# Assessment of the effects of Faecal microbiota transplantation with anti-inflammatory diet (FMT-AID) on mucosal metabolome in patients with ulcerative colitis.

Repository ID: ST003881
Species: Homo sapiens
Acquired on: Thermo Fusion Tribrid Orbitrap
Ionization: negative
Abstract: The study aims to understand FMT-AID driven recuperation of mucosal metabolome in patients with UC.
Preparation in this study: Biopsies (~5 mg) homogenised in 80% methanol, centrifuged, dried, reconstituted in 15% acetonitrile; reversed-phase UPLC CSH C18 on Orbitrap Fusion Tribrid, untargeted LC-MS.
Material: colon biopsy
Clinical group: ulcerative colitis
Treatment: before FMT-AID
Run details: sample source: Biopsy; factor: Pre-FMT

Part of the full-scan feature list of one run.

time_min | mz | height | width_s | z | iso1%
2.80 | 342.120 | 2.3e4 | 28 | - | -
2.80 | 352.854 | 2.0e4 | 76 | - | -
2.80 | 309.870 | 1.2e4 | 67 | - | -
2.80 | 357.924 | 9.3e3 | 18 | - | -
2.80 | 107.016 | 6.3e3 | 20 | - | -
2.83 | 241.883 | 2.9e4 | 99 | - | -
2.83 | 248.919 | 1.2e4 | 103 | - | -
2.83 | 430.039 | 8.5e3 | 53 | - | -
2.83 | 347.027 | 7.5e3 | 28 | - | -
2.83 | 309.857 | 7.0e3 | 37 | - | -
2.83 | 218.963 | 5.8e3 | 39 | - | -
2.86 | 90.994 | 4.4e4 | 16 | - | -
2.86 | 89.015 | 1.6e4 | 18 | - | -
2.86 | 170.941 | 8.9e3 | 92 | - | -
2.86 | 75.009 | 7.6e3 | 34 | - | -
2.86 | 75.001 | 7.1e3 | 39 | - | -
2.86 | 112.972 | 6.7e3 | 20 | - | -
2.86 | 84.990 | 6.6e3 | 25 | - | -
2.86 | 172.958 | 5.5e3 | 27 | - | -
2.86 | 337.889 | 4.7e3 | 12 | - | -
2.89 | 132.868 | 1.3e4 | 41 | - | -
2.89 | 286.908 | 8.7e3 | 69 | - | -
2.89 | 283.903 | 8.1e3 | 11 | - | -
2.89 | 420.841 | 7.8e3 | 34 | - | -
2.89 | 250.979 | 7.7e3 | 16 | - | -
2.89 | 314.874 | 6.6e3 | 28 | - | -
2.89 | 325.073 | 6.6e3 | 9 | - | -
2.92 | 146.938 | 3.6e4 | 108 | - | -
2.92 | 266.090 | 3.0e4 | 16 | - | -
2.92 | 173.007 | 2.4e4 | 82 | - | -
2.92 | 205.936 | 2.3e4 | 90 | - | -
2.92 | 411.012 | 2.2e4 | 14 | - | -
2.92 | 229.083 | 1.8e4 | 20 | - | -
2.92 | 313.092 | 1.5e4 | 23 | - | -
2.92 | 101.941 | 1.3e4 | 115 | - | -
2.92 | 437.849 | 1.0e4 | 64 | - | -
2.92 | 445.007 | 1.0e4 | 98 | - | -
2.92 | 478.999 | 7.1e3 | 9 | - | -
2.92 | 347.051 | 6.7e3 | 21 | - | -
2.92 | 136.033 | 6.4e3 | 16 | - | -
2.92 | 215.869 | 6.2e3 | 23 | - | -
2.95 | 98.956 | 3.5e4 | 220 | - | -
2.95 | 371.901 | 2.4e4 | 76 | - | -
2.95 | 184.986 | 2.0e4 | 160 | - | -
2.95 | 370.137 | 1.9e4 | 9 | - | -
2.95 | 260.916 | 1.7e4 | 76 | - | -
2.95 | 247.963 | 1.5e4 | 11 | - | -
2.95 | 356.121 | 1.3e4 | 20 | - | -
2.95 | 232.945 | 1.2e4 | 80 | - | -
2.95 | 342.106 | 1.2e4 | 14 | - | -
2.95 | 154.975 | 1.1e4 | 14 | - | -
2.95 | 303.084 | 1.0e4 | 32 | - | -
2.95 | 336.060 | 1.0e4 | 30 | - | -
2.95 | 208.932 | 9.1e3 | 106 | - | -
2.95 | 320.886 | 8.8e3 | 55 | - | -
2.95 | 421.884 | 8.6e3 | 35 | - | -
2.95 | 180.900 | 7.2e3 | 30 | - | -
2.95 | 226.966 | 7.0e3 | 41 | - | -
2.95 | 188.933 | 6.3e3 | 27 | - | -
2.95 | 247.924 | 5.6e3 | 16 | - | -
2.98 | 171.027 | 5.5e4 | 12 | - | -
2.98 | 353.896 | 3.0e4 | 76 | - | -
2.98 | 232.998 | 2.2e4 | 12 | - | -
2.98 | 232.915 | 1.1e4 | 55 | - | -
2.98 | 234.977 | 1.0e4 | 80 | - | -
2.98 | 364.057 | 1.0e4 | 30 | - | -
2.98 | 549.168 | 9.5e3 | 153 | - | -
2.98 | 300.986 | 9.0e3 | 11 | - | -
2.98 | 102.933 | 8.8e3 | 28 | - | -
2.98 | 157.901 | 7.8e3 | 20 | - | -
2.98 | 119.907 | 6.3e3 | 37 | - | -
2.98 | 266.924 | 5.7e3 | 16 | - | -
2.98 | 208.917 | 5.4e3 | 21 | - | -
2.98 | 97.959 | 4.8e3 | 16 | - | -
3.01 | 226.918 | 3.4e4 | 106 | - | -
3.01 | 307.891 | 2.2e4 | 76 | - | -
3.01 | 248.900 | 1.9e4 | 55 | - | -
3.01 | 291.865 | 1.6e4 | 50 | - | -
3.01 | 190.888 | 1.4e4 | 119 | - | -
3.01 | 254.917 | 1.2e4 | 44 | - | -
3.01 | 283.913 | 9.4e3 | 92 | - | -
3.01 | 224.999 | 8.5e3 | 32 | - | -
3.01 | 196.941 | 7.7e3 | 53 | - | -
3.01 | 283.893 | 7.6e3 | 20 | - | -
3.01 | 137.036 | 7.5e3 | 44 | - | -
3.01 | 102.949 | 7.2e3 | 60 | - | -
3.01 | 291.875 | 6.8e3 | 12 | - | -
3.01 | 254.927 | 6.5e3 | 11 | - | -
3.01 | 213.888 | 6.5e3 | 23 | - | -
3.01 | 161.009 | 5.5e3 | 11 | - | -
3.01 | 126.905 | 5.5e3 | 21 | - | -
3.04 | 378.919 | 2.5e4 | 50 | - | -
3.04 | 440.889 | 1.2e4 | 43 | - | -
3.04 | 443.866 | 8.4e3 | 21 | - | -
3.04 | 309.880 | 6.8e3 | 20 | - | -
3.07 | 248.961 | 5.2e4 | 87 | - | -
3.07 | 160.935 | 3.6e4 | 108 | - | -
3.07 | 228.997 | 2.0e4 | 220 | - | -
3.07 | 160.893 | 1.5e4 | 122 | - | -
3.07 | 209.927 | 1.4e4 | 265 | - | -
